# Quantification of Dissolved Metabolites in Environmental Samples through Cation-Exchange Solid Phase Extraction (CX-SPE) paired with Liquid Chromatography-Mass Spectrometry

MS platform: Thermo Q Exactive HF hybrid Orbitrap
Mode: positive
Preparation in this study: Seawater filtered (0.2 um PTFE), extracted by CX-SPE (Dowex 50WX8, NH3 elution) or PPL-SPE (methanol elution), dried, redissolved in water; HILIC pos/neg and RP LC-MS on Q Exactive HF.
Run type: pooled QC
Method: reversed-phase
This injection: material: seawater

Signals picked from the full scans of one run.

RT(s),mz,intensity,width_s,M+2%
317,238.180,5.7e4,4,-
318,199.988,4.5e5,14,-
318,102.533,3.5e5,4,-
318,156.060,2.3e5,3,-
318,156.991,1.9e5,162,-
318,176.573,8.0e4,3,-
318,166.052,7.8e4,2,-
318,111.985,6.8e4,136,-
319,211.097,4.4e5,3,-
319,256.154,2.2e5,3,-
319,105.034,2.2e5,3,-
319,350.082,9.5e4,3,-
320,188.564,4.5e5,17,-
320,198.004,1.1e5,3,-
320,230.139,7.2e4,4,-
320,177.091,6.5e4,6,-
320,139.112,1.5e5,4,-
320,183.989,6.2e4,4,-
320,213.091,6.1e4,63,-
321,223.035,5.7e4,18,-
321,157.122,1.3e5,3,-
321,102.041,1.0e5,36,-
321,152.098,7.9e4,3,-
322,166.123,2.0e5,8,-
322,230.118,6.4e4,63,-
322,302.212,5.7e4,3,-
323,123.097,1.1e5,4,-
324,162.091,5.5e4,4,-
324,191.164,1.4e5,4,-
324,213.146,9.2e4,4,-
324,236.222,6.6e4,4,-
325,102.533,3.2e5,5,-
325,373.234,3.0e5,2,-
325,353.124,1.1e5,3,-
326,167.549,2.0e5,104,-
326,244.133,7.7e4,62,-
327,199.988,4.2e5,3,-
327,102.028,1.0e5,23,-
328,183.989,6.2e4,4,-
329,232.154,1.3e5,59,-
329,199.988,4.1e5,2,-
329,191.070,2.1e5,3,-
330,328.100,1.5e5,2,-
330,105.034,9.1e4,4,-
330,228.138,1.1e5,71,-
331,175.075,1.0e5,3,-
331,163.075,9.8e4,5,-
332,199.988,4.0e5,2,-
333,166.123,2.9e5,6,-
333,258.149,1.4e5,78,-
333,183.989,7.6e4,7,-
334,111.021,3.5e5,5,-
334,186.019,7.0e4,231,-
334,199.988,3.8e5,5,-
334,102.092,1.4e5,5,-
334,240.196,7.6e4,4,-
334,254.136,7.3e4,41,-
335,188.564,4.2e5,6,-
335,177.091,6.2e4,4,-
336,209.108,1.7e5,53,-
336,183.989,6.4e4,3,-
336,244.227,6.1e4,4,-
338,310.223,5.6e4,5,-
338,230.139,1.5e5,4,-
338,315.178,8.0e4,6,-
338,102.041,7.1e4,7,-
339,293.196,7.1e4,6,-
339,249.095,1.4e5,3,-
339,243.088,1.1e5,3,-
340,183.989,7.4e4,4,-
340,162.091,1.5e5,4,-
342,205.144,9.9e4,3,-
342,102.028,7.8e4,4,-
342,453.344,6.7e4,3,-
342,188.563,4.6e5,11,-
342,199.988,3.9e5,6,-
342,286.144,6.8e4,8,-
343,102.092,1.7e5,9,-
344,199.988,3.9e5,2,-
344,312.160,6.7e4,3,-
345,223.035,5.7e4,8,-
345,102.533,3.7e5,27,-
345,166.123,2.8e5,7,-
346,109.065,7.5e4,6,-
346,151.112,6.5e4,9,-
347,183.989,6.1e4,2,-
347,199.988,3.8e5,4,-
348,240.150,6.5e4,3,-
348,171.138,1.1e5,4,-
349,183.989,6.3e4,2,-
351,111.541,2.2e5,45,-
352,199.988,3.6e5,4,-
352,214.110,7.4e4,3,-
352,183.989,7.2e4,4,-
352,201.150,6.9e4,66,-
353,111.021,4.3e5,52,-
353,180.138,1.3e5,6,-
353,174.091,7.2e4,4,-
353,233.111,5.6e4,51,-
354,102.092,1.4e5,10,-
